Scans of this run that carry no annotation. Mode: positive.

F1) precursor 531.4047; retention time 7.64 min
Vs [over 50%]	105.001
M [5 to 20%]	529.371 458.401 123.117 107.967 85.100

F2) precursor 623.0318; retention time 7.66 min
Vs [over 50%]	623.032 540.006
S [20 to 50%]	558.016 477.988 475.993
M [5 to 20%]	541.008 455.987 415.971 413.975 393.973

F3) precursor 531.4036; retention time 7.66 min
Vs [over 50%]	105.001
S [20 to 50%]	458.402
M [5 to 20%]	106.004 99.117

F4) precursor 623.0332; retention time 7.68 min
Vs [over 50%]	623.032 540.007
S [20 to 50%]	558.016 477.989
M [5 to 20%]	541.009 475.993 455.986 415.970 413.975 393.970

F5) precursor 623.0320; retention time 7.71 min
Vs [over 50%]	623.033 540.007
S [20 to 50%]	558.018 477.988
M [5 to 20%]	541.007 475.993 455.988 415.970 413.979 393.971

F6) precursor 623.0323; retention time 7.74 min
Vs [over 50%]	623.031 540.005
S [20 to 50%]	558.015 477.988 393.969
M [5 to 20%]	541.007 475.993 455.987 415.974 351.960

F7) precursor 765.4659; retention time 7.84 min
Vs [over 50%]	765.465 198.975
S [20 to 50%]	762.502
M [5 to 20%]	763.507 625.524 603.529 509.209 487.248 216.988 195.005

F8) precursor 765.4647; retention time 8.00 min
Vs [over 50%]	765.466 198.974
M [5 to 20%]	763.522 762.499 509.227 489.261 487.245 195.001 164.009

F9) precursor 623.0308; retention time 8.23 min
Vs [over 50%]	623.031 540.003
S [20 to 50%]	558.018 477.991 475.995
M [5 to 20%]	620.442 619.439 541.010 455.988 393.967

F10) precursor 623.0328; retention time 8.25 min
Vs [over 50%]	623.031 540.006
S [20 to 50%]	558.016 477.990 475.993 393.970
M [5 to 20%]	455.991 415.975 413.981 331.951

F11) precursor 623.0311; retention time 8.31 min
Vs [over 50%]	623.033 540.006
S [20 to 50%]	558.016 477.986 393.970
M [5 to 20%]	620.440 541.014 475.990 455.984 329.957

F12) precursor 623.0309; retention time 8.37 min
Vs [over 50%]	623.032 540.008
S [20 to 50%]	558.017 477.989
M [5 to 20%]	620.446 475.991 457.980 393.971 351.957 331.949

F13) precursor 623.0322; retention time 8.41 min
Vs [over 50%]	623.033 540.008
S [20 to 50%]	558.020 477.990 393.969
M [5 to 20%]	541.011 475.990 455.988 415.982 413.979

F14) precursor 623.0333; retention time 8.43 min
Vs [over 50%]	623.031 540.006
S [20 to 50%]	558.021 477.993
M [5 to 20%]	621.422 541.009 475.990 415.968 413.972 393.972

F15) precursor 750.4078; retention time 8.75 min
Vs [over 50%]	709.380
S [20 to 50%]	711.377 710.389 685.437
M [5 to 20%]	748.488 712.375 686.434 607.391 551.324 176.068

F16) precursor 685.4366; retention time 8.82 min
Vs [over 50%]	685.436
W [up to 5%]	683.434

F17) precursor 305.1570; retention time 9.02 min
Vs [over 50%]	305.157
M [5 to 20%]	303.136

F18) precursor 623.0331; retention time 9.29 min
Vs [over 50%]	623.033 540.007
S [20 to 50%]	558.018 477.991
M [5 to 20%]	475.991 455.986 415.973 413.977 393.969 331.952

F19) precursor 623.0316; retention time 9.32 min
Vs [over 50%]	623.032 540.007
S [20 to 50%]	558.016 477.989 475.992
M [5 to 20%]	541.009 455.986 415.971 413.973 393.970

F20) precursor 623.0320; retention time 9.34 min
Vs [over 50%]	623.032 540.005
S [20 to 50%]	558.016 477.990
M [5 to 20%]	541.009 475.993 455.987 413.977 393.970 331.955

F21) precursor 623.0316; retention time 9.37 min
Vs [over 50%]	623.032 540.006
S [20 to 50%]	558.016 477.989 475.992
M [5 to 20%]	541.009 455.988 415.973 413.975 393.972

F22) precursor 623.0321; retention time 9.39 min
Vs [over 50%]	623.032 540.007
S [20 to 50%]	558.016 477.989 475.994 393.970
M [5 to 20%]	455.987 415.972 413.975 331.952

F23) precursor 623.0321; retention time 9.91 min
Vs [over 50%]	623.032 540.005
S [20 to 50%]	558.016 477.990 393.970
M [5 to 20%]	541.007 475.993 455.987 415.973 413.976

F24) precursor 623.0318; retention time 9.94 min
Vs [over 50%]	623.032 540.006
S [20 to 50%]	558.017 477.989 475.993
M [5 to 20%]	541.007 455.986 415.972 413.977 393.970

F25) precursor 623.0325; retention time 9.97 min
Vs [over 50%]	623.031 540.005
S [20 to 50%]	558.016 477.988 475.993
M [5 to 20%]	455.987 415.972 413.976 393.970 331.954

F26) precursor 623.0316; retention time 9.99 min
Vs [over 50%]	623.032 540.006
S [20 to 50%]	558.016 477.990
M [5 to 20%]	541.008 475.993 455.987 415.972 413.976 393.970

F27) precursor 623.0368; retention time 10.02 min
Vs [over 50%]	623.037 540.010
S [20 to 50%]	558.020 477.994
M [5 to 20%]	541.014 475.997 455.990 415.975 413.980 393.973

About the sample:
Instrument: impact HD
Preparation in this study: Dried culture extracted with methanol-water (4:1); UltiMate 3000 UPLC, Kinetex C18 1.7 um 50x2.1 mm column, Bruker maXis Impact Q-TOF, ESI positive mode.
This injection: extract: methanol-water (4:1); medium: LB; run type: medium control
Project: Akkermansia muciniphila BGC cloned vector
Keywords: Gut microbiome, Akkermansia muciniphila
Repository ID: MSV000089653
